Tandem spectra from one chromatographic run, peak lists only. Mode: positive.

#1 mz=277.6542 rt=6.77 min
strong (>30%): 62.9285 71.0850 89.0593
medium (5-30%): 67.0536 69.0694 71.0480 81.0690 87.0434 95.0846 133.0863

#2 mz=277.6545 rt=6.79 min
strong (>30%): 71.0851 89.0592
medium (5-30%): 62.9285 67.0536 69.0692 81.0695 85.1007 91.0535 95.0846 133.0857

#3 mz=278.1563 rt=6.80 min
strong (>30%): 71.0850 89.0590
medium (5-30%): 62.9284 67.0537 69.0691 70.0646 81.0691 87.0434 91.0538 95.0849

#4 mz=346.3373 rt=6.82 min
strong (>30%): 62.9284 69.0695 71.0851 89.0592 283.2621
medium (5-30%): 67.0534 77.0381 81.0691 85.1005 95.0846

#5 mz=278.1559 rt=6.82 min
strong (>30%): 62.9287 71.0850 89.0591
medium (5-30%): 67.0538 69.0691 70.0648 81.0695 83.0846 95.0847 133.0850

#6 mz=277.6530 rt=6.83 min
strong (>30%): 62.9284 71.0850 89.0591
medium (5-30%): 67.0537 69.0695 81.0696 83.0846 91.0538 95.0845 133.0859

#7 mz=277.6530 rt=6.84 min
strong (>30%): 62.9284 69.0690 71.0850 89.0590 95.0849
medium (5-30%): 67.0537 81.0690 85.1004 109.1007 133.0868

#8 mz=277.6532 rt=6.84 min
strong (>30%): 62.9285 69.0691 71.0847 89.0592
medium (5-30%): 64.9265 67.0535 81.0689 87.0437 91.0536 95.0850

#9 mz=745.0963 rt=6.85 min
strong (>30%): 62.9284 71.0852 89.0592 283.2619
medium (5-30%): 67.0536 69.0693 73.0281 81.0694 83.0850 95.0849

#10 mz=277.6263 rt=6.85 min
strong (>30%): 67.0471 69.0625 71.0784 89.0507
medium (5-30%): 62.9224 81.0614 85.0924 95.0752 109.0896 133.0735

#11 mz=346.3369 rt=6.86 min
strong (>30%): 62.9285 69.0693 71.0852 89.0593 283.2617
medium (5-30%): 67.0537 81.0695 83.0849 95.0844 133.0856

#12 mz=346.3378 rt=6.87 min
strong (>30%): 62.9286 67.0537 71.0852 89.0591 283.2624
medium (5-30%): 69.0692 81.0694 83.0849 95.0845 109.1001

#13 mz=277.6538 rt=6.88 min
strong (>30%): 62.9286 69.0693 71.0851 81.0695 89.0592
medium (5-30%): 67.0540 77.0379 83.0847 95.0851 109.1003

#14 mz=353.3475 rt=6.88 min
strong (>30%): 62.9284 69.0697 71.0850 89.0590 95.0848 283.2624
medium (5-30%): 67.0535 81.0687 83.0848 85.1008

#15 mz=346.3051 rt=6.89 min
strong (>30%): 62.9222 67.0472 69.0622 71.0781 89.0503 283.2339
medium (5-30%): 81.0610 83.0769 91.0449 95.0753

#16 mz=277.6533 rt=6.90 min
strong (>30%): 62.9285 67.0533 69.0693 71.0852 89.0595
medium (5-30%): 81.0693 83.0849 91.0538 95.0846 133.0866

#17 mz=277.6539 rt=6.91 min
strong (>30%): 62.9286 71.0852 89.0590
medium (5-30%): 67.0538 69.0693 70.0650 77.0376 81.0691 83.0849 95.0847

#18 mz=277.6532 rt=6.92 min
strong (>30%): 62.9284 69.0691 71.0852 89.0590
medium (5-30%): 67.0534 81.0697 83.0849 85.1006 91.0538 95.0849

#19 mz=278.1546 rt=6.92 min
strong (>30%): 62.9283 67.0535 69.0694 71.0850 81.0693 89.0590 95.0847
medium (5-30%): 77.0378 85.1005 109.1005

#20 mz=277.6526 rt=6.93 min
strong (>30%): 62.9283 71.0850 89.0594 95.0849
medium (5-30%): 60.0442 67.0539 69.0693 70.0647 81.0690 83.0850

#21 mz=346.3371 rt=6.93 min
strong (>30%): 60.0441 62.9286 67.0535 71.0851 89.0590 283.2624
medium (5-30%): 69.0691 81.0695 95.0846 109.1010

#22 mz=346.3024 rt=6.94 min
strong (>30%): 60.0379 62.9216 67.0472 69.0624 71.0780 89.0503 95.0753 283.2339
medium (5-30%): 73.0207 81.0611

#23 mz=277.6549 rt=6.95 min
strong (>30%): 60.0439 62.9286 67.0537 69.0691 71.0853 81.0691 89.0590 95.0846
medium (5-30%): 70.0650 77.0381

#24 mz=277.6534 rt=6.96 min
strong (>30%): 60.0440 62.9285 69.0694 71.0849 81.0693 89.0592 95.0850
medium (5-30%): 67.0538 70.0648 71.0483

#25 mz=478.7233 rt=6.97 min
strong (>30%): 60.0440 62.9283 67.0536 69.0692 71.0853 89.0592 95.0850 283.2623
medium (5-30%): 81.0693 85.1004

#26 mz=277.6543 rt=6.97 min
strong (>30%): 60.0438 62.9284 67.0538 69.0697 71.0848 81.0692 89.0590 95.0849
medium (5-30%): 71.0485 83.0852

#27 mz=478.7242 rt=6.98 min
strong (>30%): 60.0438 62.9285 69.0693 71.0851 81.0692 89.0591 95.0847 283.2621
medium (5-30%): 67.0540 77.0380

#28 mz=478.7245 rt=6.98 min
strong (>30%): 60.0442 62.9283 67.0536 69.0695 71.0852 81.0693 89.0590 283.2622
medium (5-30%): 71.0487 95.0850

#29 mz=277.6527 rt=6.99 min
strong (>30%): 62.9286 67.0538 69.0690 71.0849 81.0693 89.0589 95.0847
medium (5-30%): 60.0440 71.0490 83.0850

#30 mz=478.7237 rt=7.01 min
strong (>30%): 62.9283 67.0538 69.0695 71.0850 81.0693 89.0592 95.0844 283.2621
medium (5-30%): 77.0381 83.0847

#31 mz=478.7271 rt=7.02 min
strong (>30%): 62.9284 67.0535 69.0692 71.0485 71.0850 81.0688 89.0590 95.0844 283.2615
medium (5-30%): 83.0850

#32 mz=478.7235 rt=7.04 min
strong (>30%): 62.9284 71.0484 71.0851 81.0692 89.0594 95.0850 283.2621
medium (5-30%): 67.0536 69.0695 109.1007

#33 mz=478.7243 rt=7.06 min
strong (>30%): 62.9283 67.0538 69.0694 71.0850 81.0696 89.0593 95.0847 283.2623
medium (5-30%): 71.0484 91.0534

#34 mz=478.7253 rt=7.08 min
strong (>30%): 62.9286 67.0538 69.0693 71.0486 71.0852 81.0693 89.0594 91.0538 95.0845 283.2618

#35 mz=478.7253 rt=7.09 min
strong (>30%): 62.9282 69.0695 71.0849 81.0691 89.0592 91.0534 95.0847 283.2622
medium (5-30%): 60.0442 71.0483

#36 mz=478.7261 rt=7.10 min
strong (>30%): 62.9283 67.0541 69.0690 71.0847 81.0691 83.0850 89.0591 91.0533 95.0848 283.2619

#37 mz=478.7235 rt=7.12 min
strong (>30%): 62.9284 67.0532 69.0692 71.0853 81.0691 89.0593 95.0849 283.2614
medium (5-30%): 71.0481 77.0380

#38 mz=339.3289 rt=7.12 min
strong (>30%): 62.9284 67.0538 69.0692 71.0852 81.0687 83.0848 89.0590 95.0845 109.0998 283.2622

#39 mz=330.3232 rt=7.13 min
strong (>30%): 62.9286 67.0535 69.0692 71.0853 81.0691 83.0852 89.0591 95.0847 283.2622
medium (5-30%): 71.0484

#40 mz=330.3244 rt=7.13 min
strong (>30%): 62.9283 67.0536 69.0694 71.0848 81.0691 89.0592 95.0843 283.2619
medium (5-30%): 71.0488 79.0537

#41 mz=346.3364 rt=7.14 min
strong (>30%): 62.9283 64.9265 67.0539 69.0694 71.0850 81.0691 83.0851 89.0590 95.0846 283.2620

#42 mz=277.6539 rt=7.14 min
strong (>30%): 62.9285 67.0536 69.0696 71.0851 81.0687 89.0589 95.0849
medium (5-30%): 83.0849 91.0537 133.0859

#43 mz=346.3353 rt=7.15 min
strong (>30%): 62.9284 67.0537 69.0694 71.0850 81.0694 89.0591 283.2616
medium (5-30%): 64.9264 91.0535 95.0846

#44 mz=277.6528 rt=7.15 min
strong (>30%): 62.9284 67.0539 69.0694 71.0852 81.0691 89.0591 95.0849
medium (5-30%): 77.0381 83.0848 133.0860

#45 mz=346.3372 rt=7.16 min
strong (>30%): 62.9284 67.0534 69.0692 71.0850 81.0686 89.0592 91.0536 95.0846 283.2618
medium (5-30%): 70.0648

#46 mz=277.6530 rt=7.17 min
strong (>30%): 62.9284 67.0537 69.0692 71.0851 81.0694 83.0852 89.0592 95.0844
medium (5-30%): 71.0484 109.1004

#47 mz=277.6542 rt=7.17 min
strong (>30%): 62.9283 67.0534 69.0692 71.0849 81.0693 89.0594 95.0844 109.1003
medium (5-30%): 83.0845 91.0535

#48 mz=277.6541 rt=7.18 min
strong (>30%): 62.9283 67.0533 69.0693 70.0649 71.0850 73.0278 81.0689 83.0848 89.0592 95.0845

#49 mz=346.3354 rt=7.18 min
strong (>30%): 62.9284 67.0539 69.0692 71.0850 81.0691 89.0592 91.0538 95.0849 109.1000 283.2618

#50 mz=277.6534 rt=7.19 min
strong (>30%): 62.9283 67.0536 69.0696 71.0486 71.0849 81.0693 83.0847 89.0590 95.0849 109.1001

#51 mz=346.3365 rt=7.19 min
strong (>30%): 62.9285 67.0536 69.0692 71.0850 81.0690 89.0590 95.0850 109.1002 283.2620
medium (5-30%): 83.0847

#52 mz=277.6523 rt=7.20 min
strong (>30%): 62.9283 67.0536 69.0694 71.0850 81.0696 89.0592 95.0847
medium (5-30%): 70.0644 83.0849 109.1002

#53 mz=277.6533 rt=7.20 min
strong (>30%): 62.9285 67.0538 69.0694 71.0853 81.0693 83.0851 89.0593 95.0847
medium (5-30%): 91.0542 109.1005

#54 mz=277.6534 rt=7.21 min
strong (>30%): 62.9285 67.0536 69.0697 71.0852 81.0695 83.0850 89.0589 95.0846
medium (5-30%): 71.0487 93.0693

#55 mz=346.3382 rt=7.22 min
strong (>30%): 62.9282 67.0536 69.0692 71.0481 71.0852 81.0695 83.0848 89.0591 95.0844 283.2618

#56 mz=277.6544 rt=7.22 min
strong (>30%): 62.9284 64.9268 67.0535 69.0694 71.0851 81.0691 83.0849 89.0593 95.0848 109.1001

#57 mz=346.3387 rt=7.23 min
strong (>30%): 62.9284 67.0536 69.0691 71.0849 81.0690 83.0847 89.0592 95.0848 283.2621
medium (5-30%): 64.9268

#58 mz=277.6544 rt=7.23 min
strong (>30%): 62.9285 67.0536 69.0696 71.0852 81.0694 83.0847 89.0591 95.0846
medium (5-30%): 70.0648 91.0536

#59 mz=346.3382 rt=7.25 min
strong (>30%): 62.9284 67.0537 69.0694 71.0849 89.0593 95.0850 283.2621
medium (5-30%): 64.9264 81.0691 83.0849

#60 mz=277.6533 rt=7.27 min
strong (>30%): 62.9285 67.0535 69.0694 71.0849 81.0690 83.0850 89.0592 95.0847
medium (5-30%): 85.1007 87.0434

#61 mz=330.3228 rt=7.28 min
strong (>30%): 62.9286 67.0535 69.0696 71.0850 81.0691 89.0591 95.0846 283.2622
medium (5-30%): 85.1005 109.0997

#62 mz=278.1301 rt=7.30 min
strong (>30%): 62.9224 69.0630 71.0784 81.0613 89.0508 95.0761
medium (5-30%): 67.0476 70.0590 73.0211 83.0771

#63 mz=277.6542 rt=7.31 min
strong (>30%): 62.9285 67.0531 69.0695 71.0850 81.0695 89.0593 95.0849
medium (5-30%): 77.0379 87.0432 109.1005

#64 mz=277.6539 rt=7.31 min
strong (>30%): 62.9286 67.0537 69.0695 71.0850 81.0692 89.0590 95.0849
medium (5-30%): 77.0378 91.0539 109.1006

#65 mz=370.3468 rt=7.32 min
strong (>30%): 62.9287 67.0537 69.0696 71.0850 81.0692 89.0589 95.0847 283.2621
medium (5-30%): 77.0379 109.0998

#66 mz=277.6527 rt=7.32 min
strong (>30%): 62.9284 67.0535 69.0693 71.0851 81.0691 83.0851 89.0591 91.0538 95.0850
medium (5-30%): 71.0491

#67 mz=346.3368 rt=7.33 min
strong (>30%): 62.9284 67.0537 69.0695 71.0850 81.0690 89.0593 95.0847
medium (5-30%): 83.0849 109.1003 283.2624

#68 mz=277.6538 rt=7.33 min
strong (>30%): 62.9283 67.0534 69.0693 71.0851 81.0690 89.0590 95.0845
medium (5-30%): 70.0645 83.0848 109.1005

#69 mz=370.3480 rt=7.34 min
strong (>30%): 62.9283 67.0534 69.0692 71.0848 81.0692 89.0591 95.0845
medium (5-30%): 71.0490 83.0848 283.2618

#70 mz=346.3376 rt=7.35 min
strong (>30%): 62.9285 67.0537 69.0694 71.0849 81.0692 89.0589 95.0848
medium (5-30%): 64.9264 109.1000 283.2623

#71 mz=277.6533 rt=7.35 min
strong (>30%): 62.9285 67.0536 69.0697 71.0847 81.0691 89.0591 95.0851
medium (5-30%): 73.0278 91.0535 109.0999

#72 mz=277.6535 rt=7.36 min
strong (>30%): 62.9285 67.0540 69.0694 71.0852 81.0689 89.0594 95.0845
medium (5-30%): 64.9265 70.0654 79.0536

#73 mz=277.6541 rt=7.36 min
strong (>30%): 62.9284 67.0534 69.0692 71.0849 81.0691 89.0593 95.0844
medium (5-30%): 64.9267 83.0850 133.0847

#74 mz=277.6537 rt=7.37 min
strong (>30%): 62.9285 67.0537 69.0695 71.0851 81.0696 89.0591 95.0849
medium (5-30%): 73.0277 77.0377 83.0846

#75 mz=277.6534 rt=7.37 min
strong (>30%): 62.9284 67.0536 69.0694 71.0853 73.0276 81.0689 83.0852 87.0431 89.0588 95.0842

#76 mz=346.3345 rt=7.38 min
strong (>30%): 60.0803 62.9283 67.0539 69.0692 71.0852 81.0694 89.0590 95.0846
medium (5-30%): 73.0278 83.0849

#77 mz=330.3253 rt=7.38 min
strong (>30%): 62.9284 67.0537 69.0695 71.0852 81.0692 89.0593 95.0842
medium (5-30%): 60.0802 64.9264 109.1002

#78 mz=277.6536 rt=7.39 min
strong (>30%): 60.0804 62.9285 67.0535 69.0690 70.0652 71.0851 81.0690 89.0593 95.0847
medium (5-30%): 91.0536

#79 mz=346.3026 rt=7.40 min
strong (>30%): 60.0745 62.9223 67.0468 69.0628 71.0782 77.0310 81.0614 83.0769 89.0504 95.0753

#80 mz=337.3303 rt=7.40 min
strong (>30%): 62.9285 67.0536 69.0694 71.0854 81.0693 83.0849 89.0589 95.0847 109.0996
medium (5-30%): 64.9268

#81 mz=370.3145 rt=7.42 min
strong (>30%): 62.9226 67.0474 69.0631 71.0785 73.0215 81.0619 89.0507 95.0757
medium (5-30%): 91.0451 133.0731

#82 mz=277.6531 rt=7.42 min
strong (>30%): 62.9284 67.0536 69.0693 71.0848 81.0694 83.0848 89.0590 95.0844
medium (5-30%): 70.0650 79.0538

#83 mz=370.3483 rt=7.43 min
strong (>30%): 62.9285 67.0534 69.0693 71.0847 81.0693 89.0592 95.0843
medium (5-30%): 64.9268 70.0643 83.0850

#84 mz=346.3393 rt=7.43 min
strong (>30%): 62.9286 67.0536 69.0693 71.0849 81.0691 83.0843 89.0589 95.0848
medium (5-30%): 109.0999 283.2620

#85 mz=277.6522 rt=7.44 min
strong (>30%): 62.9283 67.0533 69.0691 71.0848 81.0696 89.0589 95.0847 109.1000
medium (5-30%): 87.0437 91.0531

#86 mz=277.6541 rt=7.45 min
strong (>30%): 62.9286 67.0536 69.0689 71.0846 81.0695 89.0591 95.0847
medium (5-30%): 70.0647 73.0280 83.0846

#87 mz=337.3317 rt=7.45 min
strong (>30%): 62.9283 67.0536 69.0691 71.0848 81.0694 83.0850 89.0593 91.0538 95.0847
medium (5-30%): 283.2621

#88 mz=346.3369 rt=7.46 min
strong (>30%): 62.9284 67.0534 69.0692 71.0849 77.0382 81.0695 83.0849 89.0591 95.0848 283.2617

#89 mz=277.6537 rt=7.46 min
strong (>30%): 62.9284 67.0534 69.0694 71.0852 81.0692 89.0592 95.0847
medium (5-30%): 64.9266 70.0647 83.0847

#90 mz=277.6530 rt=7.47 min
strong (>30%): 62.9283 67.0536 69.0692 71.0849 81.0687 89.0592 95.0845
medium (5-30%): 71.0488 85.1005 133.0860

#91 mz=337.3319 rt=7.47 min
strong (>30%): 62.9283 67.0532 69.0692 71.0850 73.0281 81.0695 89.0590 95.0846
medium (5-30%): 64.9262 91.0535

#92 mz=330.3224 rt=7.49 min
strong (>30%): 62.9287 67.0536 69.0694 71.0852 81.0688 89.0589 95.0845
medium (5-30%): 77.0379 83.0849 283.2618

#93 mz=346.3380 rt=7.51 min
strong (>30%): 62.9287 67.0535 69.0690 70.0653 71.0849 81.0691 85.1006 89.0591 95.0849
medium (5-30%): 83.0855

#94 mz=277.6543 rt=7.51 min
strong (>30%): 62.9284 67.0536 69.0692 70.0645 71.0851 81.0691 83.0853 89.0592 95.0847
medium (5-30%): 109.1001

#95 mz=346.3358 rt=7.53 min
strong (>30%): 62.9285 67.0539 69.0693 71.0848 81.0690 89.0591 95.0845
medium (5-30%): 73.0279 77.0382 83.0847

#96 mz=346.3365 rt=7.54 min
strong (>30%): 62.9286 67.0538 69.0695 71.0848 81.0691 89.0591
medium (5-30%): 70.0647 83.0847 95.0849 109.1008

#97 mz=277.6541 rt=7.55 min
strong (>30%): 62.9284 67.0535 69.0693 71.0850 81.0688 83.0849 89.0590 95.0847 109.1003
medium (5-30%): 91.0539

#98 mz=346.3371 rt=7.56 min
strong (>30%): 62.9286 67.0537 69.0691 71.0850 77.0378 81.0688 89.0593 95.0845
medium (5-30%): 83.0849 91.0532

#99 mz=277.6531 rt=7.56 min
strong (>30%): 62.9284 67.0537 69.0691 71.0850 81.0690 83.0846 89.0591 95.0846
medium (5-30%): 73.0278 85.1008

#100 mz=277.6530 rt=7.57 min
strong (>30%): 62.9286 67.0535 69.0688 70.0649 71.0848 81.0693 89.0593 95.0847
medium (5-30%): 73.0279 83.0850

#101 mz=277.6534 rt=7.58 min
strong (>30%): 62.9285 67.0538 69.0696 71.0850 81.0691 83.0846 89.0592 95.0848
medium (5-30%): 71.0484 77.0381

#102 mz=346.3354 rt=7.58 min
strong (>30%): 62.9287 67.0540 69.0694 70.0649 71.0850 77.0381 81.0697 83.0849 89.0591 95.0846

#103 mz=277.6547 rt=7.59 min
strong (>30%): 62.9285 67.0541 69.0695 71.0851 81.0693 83.0851 89.0592 95.0847
medium (5-30%): 73.0281 77.0383

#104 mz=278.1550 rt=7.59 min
strong (>30%): 62.9285 67.0537 69.0695 71.0849 73.0280 81.0693 89.0590 95.0845
medium (5-30%): 83.0849 87.0434

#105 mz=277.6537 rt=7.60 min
strong (>30%): 62.9282 67.0534 69.0693 71.0850 81.0693 89.0591
medium (5-30%): 64.9267 70.0651 73.0280 95.0846

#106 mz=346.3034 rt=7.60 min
strong (>30%): 62.9221 67.0471 69.0622 71.0778 89.0507
medium (5-30%): 77.0304 81.0610 83.0764 95.0753 283.2335

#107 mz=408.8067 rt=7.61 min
strong (>30%): 62.9287 67.0539 71.0846 81.0694 89.0593
medium (5-30%): 69.0694 70.0647 83.0850 87.0431 95.0849

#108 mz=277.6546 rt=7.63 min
strong (>30%): 62.9283 67.0532 69.0697 71.0852 81.0694 89.0591 95.0850
medium (5-30%): 64.9270 83.0847 133.0860

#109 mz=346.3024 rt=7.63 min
strong (>30%): 62.9223 64.9200 69.0624 71.0778 77.0304 81.0615 89.0502 95.0755 283.2344
medium (5-30%): 67.0472

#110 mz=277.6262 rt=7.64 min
strong (>30%): 62.9224 67.0470 69.0626 71.0780 81.0617 89.0502 95.0752
medium (5-30%): 64.9201 83.0763 109.0895

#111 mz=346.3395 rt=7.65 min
strong (>30%): 62.9284 67.0538 69.0694 71.0853 81.0691 89.0594 95.0847
medium (5-30%): 83.0850 91.0534 283.2623

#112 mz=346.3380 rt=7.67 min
strong (>30%): 62.9287 67.0536 69.0695 71.0847 89.0592 95.0848
medium (5-30%): 64.9268 81.0693 109.1002 133.0857

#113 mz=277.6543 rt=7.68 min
strong (>30%): 62.9288 69.0695 71.0852 81.0694 89.0592 95.0847
medium (5-30%): 67.0537 71.0488 83.0848 109.1004

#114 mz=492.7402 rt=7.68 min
strong (>30%): 62.9284 69.0698 71.0486 71.0852 81.0695 89.0592 95.0848 283.2628
medium (5-30%): 64.9266 67.0536

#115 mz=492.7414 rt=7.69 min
strong (>30%): 62.9286 67.0537 69.0696 71.0850 81.0690 89.0593 95.0850
medium (5-30%): 64.9268 71.0484 83.0852

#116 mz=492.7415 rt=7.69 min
strong (>30%): 62.9285 67.0536 69.0695 71.0490 71.0851 81.0694 89.0593 95.0848 197.0805
medium (5-30%): 83.0849

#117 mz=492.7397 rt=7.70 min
strong (>30%): 62.9285 67.0538 69.0693 71.0485 71.0852 81.0691 89.0591 95.0852 283.2622
medium (5-30%): 91.0537

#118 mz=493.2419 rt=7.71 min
strong (>30%): 62.9285 67.0537 69.0695 71.0490 71.0855 77.0382 81.0696 89.0593 95.0846 283.2625

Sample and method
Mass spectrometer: 6540 Q-TOF LC/MS
Study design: Each run is a single purified toxin, so there are no biological comparison groups.
Preparation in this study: Purified toxin standards analysed by reverse-phase LC-MS/MS on an Agilent 6540 Q-TOF.
This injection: run type: standard; material: azaspiracid AZA-10
Project: MetaboLights MTBLS599 - GNPS Marine toxins spectral database for dereplication purpose
